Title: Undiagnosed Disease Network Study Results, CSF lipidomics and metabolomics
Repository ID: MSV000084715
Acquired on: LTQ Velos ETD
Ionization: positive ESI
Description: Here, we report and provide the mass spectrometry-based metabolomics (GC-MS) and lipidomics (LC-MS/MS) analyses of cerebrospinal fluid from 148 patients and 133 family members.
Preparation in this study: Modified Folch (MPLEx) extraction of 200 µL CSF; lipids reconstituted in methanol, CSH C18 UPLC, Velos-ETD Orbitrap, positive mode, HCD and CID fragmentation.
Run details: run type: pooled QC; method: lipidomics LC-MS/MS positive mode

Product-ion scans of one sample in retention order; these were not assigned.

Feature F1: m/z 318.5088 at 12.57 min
- 301.141 | 100
- 300.252 | 24
- 283.204 | 13
- 274.080 | 7
- 263.323 | 8
- 261.247 | 7
- 260.100 | 5
- 259.116 | 8
- 243.190 | 14
- 213.248 | 5
- 169.138 | 18
- 165.074 | 8
- 157.126 | 34
- 143.149 | 12
- 125.102 | 7
- 110.074 | 6
- 101.096 | 9
- 95.121 | 39

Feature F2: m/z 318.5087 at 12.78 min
- 301.172 | 100
- 300.257 | 12
- 283.157 | 8
- 273.279 | 10
- 259.052 | 6
- 243.134 | 11
- 233.045 | 7
- 203.083 | 6
- 169.204 | 11
- 159.207 | 7
- 157.056 | 39
- 155.068 | 6
- 115.099 | 9
- 109.137 | 8
- 101.077 | 8
- 99.008 | 24
- 97.113 | 18
- 95.127 | 27

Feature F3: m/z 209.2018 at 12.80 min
- 192.240 | 17
- 191.118 | 100
- 182.235 | 30
- 177.080 | 4
- 167.977 | 3
- 167.048 | 35
- 152.200 | 23
- 151.103 | 16
- 149.046 | 37
- 139.176 | 17
- 135.154 | 4
- 123.139 | 3
- 113.040 | 6
- 100.121 | 17

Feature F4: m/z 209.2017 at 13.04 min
- 191.088 | 100
- 182.212 | 45
- 181.168 | 9
- 177.211 | 3
- 173.150 | 3
- 167.059 | 39
- 166.176 | 4
- 163.177 | 7
- 153.171 | 9
- 152.117 | 16
- 151.173 | 9
- 149.147 | 47
- 139.069 | 27
- 113.150 | 5
- 109.146 | 5

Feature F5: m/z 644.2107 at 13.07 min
- 627.500 | 23
- 626.773 | 4
- 609.198 | 20
- 595.077 | 100
- 593.573 | 5
- 586.432 | 3
- 584.069 | 4
- 459.383 | 4
- 447.204 | 19
- 446.154 | 4
- 373.112 | 30
- 372.079 | 9
- 371.145 | 9
- 357.109 | 9
- 354.970 | 4
- 224.973 | 7
- 223.051 | 6

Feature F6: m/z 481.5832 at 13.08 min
- 181.109 | 100
- 121.087 | 80
- 120.081 | 11

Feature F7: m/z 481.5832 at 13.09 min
- 463.305 | 6
- 449.525 | 94
- 448.667 | 16
- 181.043 | 100
- 121.067 | 25
- 120.061 | 4

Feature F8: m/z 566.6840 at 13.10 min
- 540.037 | 25
- 481.393 | 35
- 449.266 | 33
- 425.104 | 29
- 414.038 | 29
- 394.120 | 24
- 376.281 | 27
- 373.655 | 25
- 362.188 | 27
- 311.295 | 100
- 242.272 | 31
- 237.278 | 28
- 170.944 | 25
- 144.012 | 23
- 144.005 | 23
- 125.136 | 27
- 105.949 | 35
- 92.129 | 24

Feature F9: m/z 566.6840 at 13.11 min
- 549.383 | 39
- 548.459 | 24
- 523.101 | 8
- 522.033 | 8
- 509.198 | 12
- 508.547 | 100
- 507.266 | 15
- 506.416 | 20
- 493.348 | 5
- 482.248 | 5
- 481.181 | 14
- 479.190 | 6
- 461.201 | 5
- 437.244 | 5
- 436.458 | 6
- 417.080 | 6
- 406.935 | 5
- 281.169 | 5

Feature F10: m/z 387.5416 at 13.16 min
- 353.417 | 3
- 331.132 | 100
- 275.070 | 7
- 255.121 | 18
- 231.079 | 8
- 195.101 | 5
- 189.094 | 4
- 183.063 | 8
- 181.085 | 6
- 175.016 | 11
- 131.848 | 3
- 131.137 | 3
- 123.042 | 4
- 107.879 | 3
- 90.126 | 4

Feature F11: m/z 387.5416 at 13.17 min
- 371.225 | 5
- 370.287 | 7
- 369.302 | 17
- 332.209 | 4
- 331.150 | 100
- 330.263 | 3
- 329.122 | 5
- 328.170 | 3
- 327.239 | 7
- 255.089 | 14
- 195.136 | 3

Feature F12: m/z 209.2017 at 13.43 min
- 192.221 | 12
- 191.194 | 100
- 181.159 | 4
- 168.038 | 4
- 167.075 | 45
- 163.080 | 7
- 153.130 | 12
- 151.178 | 11
- 148.995 | 43
- 135.111 | 4
- 124.083 | 8
- 121.132 | 7
- 113.067 | 3
- 111.054 | 4

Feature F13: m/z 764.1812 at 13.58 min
- 729.165 | 100
- 728.268 | 11
- 713.082 | 21

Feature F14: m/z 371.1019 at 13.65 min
- 355.071 | 83
- 339.040 | 4
- 299.063 | 7
- 285.011 | 100
- 281.052 | 10
- 268.980 | 4
- 267.000 | 66
- 149.045 | 6

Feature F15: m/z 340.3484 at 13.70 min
- 340.350 | 29
- 323.360 | 28
- 322.401 | 100
- 305.382 | 14
- 304.380 | 53
- 283.314 | 3
- 269.312 | 4
- 255.303 | 4
- 241.293 | 3
- 227.276 | 3

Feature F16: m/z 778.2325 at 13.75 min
- 760.730 | 7
- 743.234 | 100
- 742.523 | 30
- 741.526 | 8
- 521.202 | 12
- 505.148 | 22
- 504.118 | 7
- 503.185 | 12
- 447.196 | 9
- 445.059 | 8
- 441.243 | 11
- 440.307 | 35
- 439.350 | 21
- 431.141 | 11
- 373.185 | 10
- 371.183 | 13
- 355.179 | 10
- 297.060 | 7

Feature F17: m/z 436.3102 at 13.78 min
- 436.311 | 85
- 394.301 | 18
- 376.290 | 100
- 98.976 | 4

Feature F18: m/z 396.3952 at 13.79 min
- 378.322 | 55
- 360.311 | 24
- 298.147 | 30
- 284.134 | 15
- 270.119 | 14
- 242.084 | 31
- 228.070 | 16
- 214.054 | 28
- 209.082 | 18
- 200.038 | 61
- 197.064 | 15
- 188.037 | 18
- 186.023 | 100
- 174.024 | 28
- 172.007 | 86
- 160.007 | 48
- 157.991 | 21
- 147.093 | 13

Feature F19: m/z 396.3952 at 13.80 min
- 379.192 | 100
- 378.190 | 96
- 354.284 | 24
- 339.196 | 27
- 337.173 | 31
- 336.025 | 30
- 326.256 | 22
- 312.208 | 54
- 309.199 | 35
- 298.095 | 59
- 284.069 | 56
- 283.170 | 23
- 272.194 | 23
- 270.205 | 25
- 256.237 | 35
- 242.169 | 23
- 227.985 | 29
- 186.114 | 35

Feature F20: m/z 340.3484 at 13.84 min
- 323.358 | 100
- 322.372 | 18
- 305.341 | 45
- 304.336 | 10
- 303.333 | 3
- 284.325 | 3
- 270.246 | 3
- 242.302 | 3

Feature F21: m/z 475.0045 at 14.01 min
- 460.158 | 52
- 459.092 | 100
- 458.363 | 27
- 457.476 | 70
- 456.828 | 61
- 439.240 | 19
- 419.237 | 23
- 418.325 | 14
- 417.241 | 20
- 415.252 | 20
- 405.182 | 13
- 400.993 | 13
- 387.294 | 14
- 357.138 | 15
- 341.173 | 19
- 289.229 | 13
- 287.308 | 19
- 172.181 | 41

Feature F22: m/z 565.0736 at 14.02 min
- 547.396 | 8
- 546.727 | 4
- 476.976 | 100
- 476.033 | 15
- 474.989 | 10
- 402.938 | 16
- 401.985 | 5
- 343.081 | 15
- 342.071 | 5
- 341.052 | 8
- 265.164 | 12
- 221.091 | 3

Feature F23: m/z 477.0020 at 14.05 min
- 468.496 | 5
- 461.953 | 3
- 460.983 | 13
- 460.065 | 34
- 459.161 | 100
- 441.340 | 8
- 432.916 | 5
- 431.339 | 5
- 419.375 | 7
- 417.426 | 20
- 416.410 | 8
- 403.263 | 7
- 395.111 | 4
- 377.395 | 4
- 357.106 | 6
- 285.192 | 6
- 271.056 | 7
- 251.135 | 4

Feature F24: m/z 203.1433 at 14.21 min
- 194.940 | 6
- 193.116 | 18
- 188.148 | 13
- 185.180 | 54
- 175.209 | 63
- 145.149 | 13
- 143.076 | 100
- 135.136 | 3
- 123.071 | 9
- 121.060 | 13

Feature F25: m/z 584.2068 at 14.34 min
- 535.164 | 100
- 534.362 | 9
- 373.096 | 4
- 239.083 | 11
- 238.075 | 6
- 237.094 | 15

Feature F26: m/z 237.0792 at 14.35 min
- 220.106 | 13
- 219.165 | 100
- 209.223 | 4
- 195.039 | 3
- 194.061 | 3
- 191.116 | 12
- 181.189 | 4
- 180.112 | 4
- 179.162 | 25
- 177.073 | 16
- 138.139 | 9
- 137.132 | 3
- 123.155 | 7
- 111.139 | 3
- 109.130 | 5
- 105.082 | 8
- 104.074 | 32

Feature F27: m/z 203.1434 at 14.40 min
- 203.147 | 100
- 193.024 | 6
- 188.118 | 4
- 187.022 | 3
- 186.103 | 4
- 185.187 | 54
- 175.138 | 27
- 174.179 | 3
- 162.094 | 10
- 161.112 | 37
- 159.076 | 3
- 157.116 | 4
- 147.171 | 15
- 142.183 | 8
- 127.118 | 2
- 111.051 | 3
- 107.102 | 5
- 84.005 | 3

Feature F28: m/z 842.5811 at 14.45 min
- 825.861 | 53
- 824.628 | 77
- 807.480 | 49
- 806.516 | 32
- 799.163 | 80
- 796.978 | 44
- 784.138 | 37
- 783.131 | 68
- 782.131 | 75
- 779.304 | 74
- 775.219 | 57
- 758.237 | 45
- 757.349 | 100
- 707.378 | 30
- 670.489 | 33
- 483.799 | 32
- 440.442 | 32
- 293.183 | 32

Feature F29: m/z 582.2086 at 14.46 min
- 533.106 | 100
- 531.964 | 4
- 371.119 | 11
- 311.097 | 5
- 237.059 | 29

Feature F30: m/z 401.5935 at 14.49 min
- 398.109 | 100

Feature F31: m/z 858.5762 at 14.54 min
- 849.111 | 27
- 845.667 | 32
- 841.212 | 27
- 840.434 | 88
- 822.738 | 39
- 815.322 | 61
- 814.366 | 73
- 805.418 | 37
- 801.052 | 100
- 800.179 | 52
- 799.016 | 53
- 798.075 | 39
- 795.331 | 35
- 774.188 | 50
- 773.197 | 77
- 736.850 | 28
- 701.468 | 27
- 628.964 | 26

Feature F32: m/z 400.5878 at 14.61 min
- 319.928 | 47
- 311.298 | 100
- 306.958 | 60
- 286.156 | 47
- 255.874 | 55
- 251.751 | 60
- 214.058 | 54
- 200.076 | 75
- 199.074 | 82
- 144.868 | 52
- 101.988 | 53

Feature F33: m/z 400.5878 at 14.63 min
- 383.237 | 100
- 382.284 | 43
- 365.349 | 21
- 355.266 | 11
- 345.148 | 10
- 343.247 | 16
- 341.152 | 17
- 340.297 | 18
- 325.079 | 12
- 313.266 | 8
- 311.381 | 13
- 300.186 | 58
- 299.172 | 42
- 271.097 | 9
- 256.223 | 8
- 255.241 | 17
- 199.075 | 17
- 195.072 | 10

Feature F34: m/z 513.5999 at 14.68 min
- 513.601 | 22
- 214.129 | 4
- 213.125 | 100

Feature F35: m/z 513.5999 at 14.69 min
- 214.138 | 4
- 213.135 | 100
- 196.124 | 3

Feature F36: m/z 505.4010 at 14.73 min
- 497.458 | 12
- 496.855 | 62
- 488.935 | 5
- 488.257 | 50
- 487.355 | 100
- 470.291 | 5
- 468.526 | 6
- 461.180 | 12
- 447.181 | 14
- 446.071 | 10
- 445.168 | 23
- 444.068 | 6
- 431.246 | 8
- 421.040 | 12
- 417.243 | 9
- 407.225 | 10
- 384.998 | 7
- 367.271 | 6

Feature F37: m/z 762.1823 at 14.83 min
- 643.182 | 11
- 534.972 | 41
- 489.055 | 56
- 475.003 | 35
- 434.980 | 12
- 418.998 | 14
- 415.037 | 28
- 400.986 | 100
- 379.428 | 12
- 355.071 | 47
- 299.062 | 14
- 281.052 | 30
- 223.064 | 27
- 221.086 | 20
- 184.073 | 30
- 149.045 | 36
- 147.065 | 15
- 140.884 | 12

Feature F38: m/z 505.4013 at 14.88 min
- 499.311 | 10
- 497.057 | 100
- 489.136 | 7
- 488.282 | 40
- 487.452 | 54
- 470.138 | 10
- 469.316 | 15
- 462.276 | 6
- 461.308 | 9
- 447.163 | 19
- 445.921 | 9
- 445.173 | 21
- 427.149 | 6
- 421.292 | 8
- 415.190 | 7
- 375.076 | 9
- 329.281 | 8
- 279.051 | 6

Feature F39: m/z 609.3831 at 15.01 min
- 600.352 | 17
- 592.512 | 25
- 591.410 | 100
- 590.667 | 14
- 579.292 | 13
- 573.063 | 16
- 553.416 | 21
- 551.449 | 50
- 550.598 | 17
- 549.244 | 68
- 547.255 | 12
- 535.453 | 16
- 524.974 | 19
- 521.332 | 35
- 475.406 | 73
- 435.309 | 15
- 419.303 | 50
- 379.365 | 14

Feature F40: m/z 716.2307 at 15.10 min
- 429.090 | 29
- 371.102 | 12
- 359.029 | 26
- 355.071 | 100
- 341.019 | 43
- 299.062 | 12
- 285.010 | 12
- 281.052 | 21
- 267.000 | 7
- 237.080 | 52
- 225.044 | 7
- 223.064 | 9
- 221.085 | 5
- 149.045 | 7

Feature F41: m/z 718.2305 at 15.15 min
- 700.545 | 6
- 683.275 | 43
- 669.056 | 100
- 653.223 | 12
- 652.543 | 4
- 521.145 | 6
- 447.086 | 24
- 446.143 | 10
- 445.107 | 10
- 431.049 | 28
- 430.069 | 12
- 429.147 | 14
- 373.087 | 9
- 372.089 | 6
- 371.122 | 5
- 356.093 | 4
- 355.079 | 5
- 297.033 | 4

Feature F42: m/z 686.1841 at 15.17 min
- 674.471 | 8
- 669.520 | 100
- 668.615 | 84
- 667.483 | 14
- 650.328 | 7
- 644.157 | 8
- 628.305 | 20
- 627.311 | 11
- 626.415 | 17
- 625.411 | 8
- 601.136 | 27
- 556.553 | 8
- 477.279 | 15
- 468.368 | 9
- 441.233 | 7
- 431.188 | 15
- 430.504 | 8
- 429.178 | 10

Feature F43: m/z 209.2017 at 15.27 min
- 192.244 | 15
- 191.112 | 100
- 182.207 | 37
- 181.073 | 6
- 173.161 | 6
- 167.111 | 56
- 163.162 | 7
- 152.133 | 21
- 151.192 | 13
- 149.032 | 65
- 139.113 | 27
- 137.154 | 3
- 135.180 | 6
- 124.159 | 5
- 123.119 | 5
- 113.153 | 8

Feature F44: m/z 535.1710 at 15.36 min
- 528.485 | 5
- 527.698 | 36
- 519.145 | 100
- 518.320 | 55
- 517.367 | 19
- 503.066 | 32
- 501.241 | 6
- 500.253 | 8
- 491.375 | 5
- 478.180 | 10
- 477.490 | 11
- 476.282 | 19
- 461.952 | 4
- 451.103 | 13
- 431.146 | 5
- 422.185 | 5
- 281.071 | 13
- 267.213 | 5

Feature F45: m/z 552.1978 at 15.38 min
- 535.371 | 100
- 534.423 | 24
- 533.386 | 9
- 522.343 | 5
- 517.384 | 9
- 516.393 | 7
- 510.283 | 5
- 503.102 | 17
- 496.304 | 43
- 495.185 | 13
- 494.184 | 14
- 493.164 | 9
- 492.299 | 13
- 491.457 | 8
- 470.383 | 23
- 469.515 | 5
- 467.095 | 17
- 296.340 | 7

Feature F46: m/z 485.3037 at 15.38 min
- 425.254 | 35
- 425.179 | 44
- 398.208 | 28
- 388.948 | 27
- 353.202 | 36
- 340.321 | 35
- 329.175 | 38
- 326.213 | 30
- 316.310 | 30
- 297.131 | 32
- 255.119 | 29
- 253.139 | 33
- 195.100 | 84
- 181.084 | 100
- 165.089 | 28
- 164.921 | 53
- 128.955 | 37
- 123.042 | 54

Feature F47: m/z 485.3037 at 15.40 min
- 476.976 | 19
- 468.353 | 30
- 467.251 | 100
- 449.292 | 21
- 443.113 | 12
- 429.302 | 13
- 427.262 | 23
- 425.173 | 71
- 411.183 | 19
- 409.288 | 13
- 397.118 | 15
- 383.121 | 11
- 359.168 | 16
- 355.210 | 23
- 353.046 | 12
- 339.279 | 11
- 325.210 | 13
- 297.196 | 13

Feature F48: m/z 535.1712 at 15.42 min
- 526.901 | 22
- 518.271 | 37
- 517.305 | 100
- 516.672 | 15
- 507.156 | 5
- 502.781 | 8
- 491.199 | 9
- 479.213 | 5
- 477.268 | 22
- 475.262 | 14
- 461.245 | 5
- 459.318 | 4
- 450.972 | 7
- 447.348 | 9
- 386.221 | 4
- 385.250 | 5
- 269.262 | 4
- 218.128 | 4

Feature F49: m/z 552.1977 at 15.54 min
- 543.115 | 10
- 535.477 | 100
- 534.447 | 59
- 533.690 | 21
- 517.242 | 9
- 515.811 | 11
- 509.104 | 10
- 508.164 | 11
- 496.247 | 48
- 494.692 | 17
- 493.798 | 14
- 492.216 | 20
- 470.335 | 43
- 466.924 | 13
- 451.531 | 9
- 422.189 | 9
- 349.061 | 11
- 282.158 | 12

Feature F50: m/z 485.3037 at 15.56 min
- 425.179 | 40
- 397.226 | 35
- 397.186 | 37
- 353.197 | 84
- 344.192 | 91
- 343.192 | 47
- 330.174 | 100
- 329.173 | 96
- 325.163 | 49
- 303.362 | 38
- 297.166 | 36
- 253.142 | 49
- 209.079 | 55
- 195.100 | 55
- 181.085 | 91
- 164.921 | 64
- 123.080 | 38
- 123.042 | 87

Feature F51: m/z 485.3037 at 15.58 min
- 476.958 | 33
- 476.131 | 19
- 468.292 | 41
- 467.145 | 100
- 441.070 | 19
- 427.237 | 28
- 426.219 | 28
- 425.233 | 55
- 411.214 | 17
- 401.035 | 19
- 399.884 | 17
- 397.202 | 15
- 369.149 | 15
- 359.308 | 22
- 355.247 | 21
- 353.098 | 19
- 311.138 | 17
- 209.144 | 15

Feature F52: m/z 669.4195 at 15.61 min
- 633.506 | 7
- 612.371 | 12
- 611.366 | 32
- 597.019 | 6
- 556.305 | 23
- 555.303 | 100
- 500.248 | 15
- 499.242 | 68
- 452.553 | 6
- 426.178 | 7
- 409.193 | 7
- 387.099 | 10
- 347.359 | 7
- 283.262 | 15
- 278.052 | 7
- 252.267 | 7
- 246.017 | 7
- 123.041 | 9

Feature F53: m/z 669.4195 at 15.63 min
- 660.608 | 13
- 651.257 | 43
- 625.206 | 14
- 611.377 | 100
- 610.581 | 12
- 609.210 | 36
- 606.542 | 19
- 587.227 | 10
- 584.220 | 9
- 581.285 | 12
- 571.150 | 7
- 555.403 | 9
- 539.312 | 10
- 519.240 | 9
- 495.167 | 9
- 425.260 | 8
- 365.121 | 15
- 311.240 | 8

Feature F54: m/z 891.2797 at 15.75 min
- 873.707 | 71
- 872.853 | 86
- 855.049 | 26
- 849.464 | 18
- 834.472 | 21
- 832.998 | 44
- 831.464 | 100
- 829.251 | 28
- 828.216 | 17
- 809.274 | 21
- 806.716 | 52
- 805.607 | 27
- 802.756 | 20
- 746.693 | 20
- 741.926 | 17
- 741.217 | 23
- 565.297 | 22
- 518.284 | 18

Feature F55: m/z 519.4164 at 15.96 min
- 510.694 | 15
- 502.243 | 35
- 501.316 | 100
- 483.518 | 14
- 482.830 | 14
- 461.259 | 38
- 460.138 | 10
- 459.093 | 52
- 445.120 | 17
- 435.122 | 16
- 431.084 | 16
- 392.868 | 19
- 389.336 | 11
- 387.226 | 12
- 343.211 | 10
- 311.089 | 10
- 239.112 | 10
- 221.214 | 10

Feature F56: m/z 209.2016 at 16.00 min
- 209.205 | 66
- 191.110 | 100
- 173.105 | 3
- 168.155 | 3
- 167.202 | 49
- 165.197 | 3
- 163.204 | 10
- 153.162 | 9
- 152.135 | 21
- 149.070 | 48
- 139.111 | 28
- 113.086 | 5

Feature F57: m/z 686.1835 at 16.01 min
- 429.090 | 22
- 371.103 | 11
- 359.030 | 5
- 355.071 | 100
- 341.018 | 8
- 299.063 | 22
- 297.083 | 11
- 285.010 | 7
- 281.052 | 43
- 267.000 | 4
- 225.044 | 7
- 223.064 | 48

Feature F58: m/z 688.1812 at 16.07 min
- 431.089 | 29
- 429.092 | 14
- 357.069 | 100
- 356.071 | 56
- 355.071 | 88
- 301.060 | 20
- 300.064 | 13
- 299.061 | 30
- 297.083 | 11
- 285.011 | 9
- 283.048 | 28
- 282.053 | 19
- 281.052 | 55
- 225.060 | 24
- 224.064 | 22
- 223.064 | 69
- 184.075 | 9
- 133.087 | 11

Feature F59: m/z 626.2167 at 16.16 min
- 564.227 | 5
- 451.159 | 5
- 359.030 | 14
- 355.071 | 100
- 341.020 | 22
- 340.665 | 5
- 333.837 | 5
- 319.169 | 6
- 299.061 | 21
- 285.010 | 22
- 281.052 | 28
- 266.999 | 10
- 238.149 | 5
- 225.042 | 6
- 223.064 | 31
- 160.962 | 4
- 149.046 | 7
- 134.133 | 5

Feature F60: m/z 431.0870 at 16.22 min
- 361.012 | 11
- 343.027 | 100
- 342.073 | 25
- 341.057 | 19

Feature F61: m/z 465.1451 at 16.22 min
- 432.088 | 36
- 418.669 | 6
- 404.324 | 15
- 392.048 | 5
- 364.673 | 5
- 362.027 | 66
- 361.030 | 25
- 360.031 | 14
- 344.017 | 100
- 343.018 | 43
- 342.020 | 23
- 269.067 | 6
- 265.129 | 5
- 259.031 | 5
- 151.041 | 11
- 150.044 | 8
- 149.045 | 18
- 148.956 | 5

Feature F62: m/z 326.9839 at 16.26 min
- 326.986 | 100
- 311.961 | 1
- 310.965 | 1

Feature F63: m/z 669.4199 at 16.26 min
- 623.053 | 5
- 612.368 | 21
- 611.366 | 53
- 556.307 | 40
- 555.304 | 100
- 542.489 | 5
- 536.507 | 4
- 500.244 | 14
- 499.242 | 63
- 460.170 | 5
- 393.659 | 5
- 320.805 | 4
- 215.958 | 4

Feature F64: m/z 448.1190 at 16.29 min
- 432.090 | 7
- 362.027 | 63
- 361.027 | 27
- 360.035 | 11
- 344.016 | 100
- 343.016 | 45
- 342.020 | 18
- 335.070 | 5
- 327.983 | 6
- 186.075 | 5
- 151.041 | 10
- 150.025 | 8
- 149.046 | 16
- 149.024 | 11
- 122.030 | 5
- 116.914 | 5

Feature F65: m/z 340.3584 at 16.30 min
- 340.359 | 100
- 326.967 | 1
- 324.988 | 12

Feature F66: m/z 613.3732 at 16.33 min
- 613.374 | 9
- 557.310 | 55
- 556.308 | 12
- 501.248 | 100
- 500.245 | 48
- 499.242 | 5
- 445.185 | 6
- 444.183 | 4

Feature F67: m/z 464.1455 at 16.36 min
- 431.088 | 30
- 404.321 | 30
- 361.027 | 57
- 359.032 | 16
- 343.017 | 100
- 342.021 | 16
- 341.022 | 12
- 340.997 | 10
- 326.953 | 7
- 245.271 | 7
- 242.091 | 7
- 231.868 | 8
- 223.918 | 7
- 197.143 | 6
- 149.046 | 22

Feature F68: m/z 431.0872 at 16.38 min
- 361.020 | 10
- 343.021 | 100
- 342.150 | 16
- 341.059 | 17

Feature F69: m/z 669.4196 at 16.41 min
- 651.303 | 26
- 625.277 | 8
- 623.575 | 4
- 613.573 | 7
- 611.489 | 100
- 610.461 | 4
- 609.269 | 7
- 584.283 | 4
- 581.284 | 4
- 565.047 | 7
- 555.300 | 9
- 542.049 | 5
- 511.484 | 4
- 485.454 | 4
- 423.258 | 5
- 409.436 | 17
- 363.262 | 5
- 335.226 | 7

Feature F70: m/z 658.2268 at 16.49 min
- 313.097 | 4
- 311.099 | 5
- 239.077 | 43
- 238.081 | 30
- 237.080 | 100
- 163.061 | 7

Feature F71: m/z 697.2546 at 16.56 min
- 680.468 | 89
- 679.532 | 100
- 678.890 | 97
- 661.092 | 28
- 653.170 | 32
- 639.255 | 86
- 638.016 | 36
- 637.125 | 95
- 625.278 | 17
- 623.475 | 20
- 613.115 | 38
- 612.169 | 47
- 609.157 | 35
- 605.499 | 28
- 567.312 | 36
- 521.159 | 18
- 509.315 | 22
- 341.330 | 22

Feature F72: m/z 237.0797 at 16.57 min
- 220.180 | 11
- 219.198 | 100
- 209.258 | 12
- 205.156 | 4
- 201.205 | 9
- 195.228 | 5
- 191.131 | 11
- 179.118 | 27
- 177.163 | 19
- 175.226 | 4
- 171.128 | 4
- 167.118 | 5
- 166.041 | 5
- 159.173 | 5
- 138.140 | 12
- 137.178 | 4
- 123.067 | 10
- 104.088 | 45

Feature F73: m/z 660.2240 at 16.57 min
- 313.096 | 8
- 311.094 | 3
- 241.073 | 12
- 240.077 | 22
- 239.077 | 100
- 238.081 | 52
- 237.080 | 100
- 165.057 | 4
- 163.061 | 7

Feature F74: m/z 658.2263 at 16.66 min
- 313.096 | 4
- 311.099 | 6
- 239.077 | 42
- 238.081 | 31
- 237.080 | 100
- 163.061 | 7
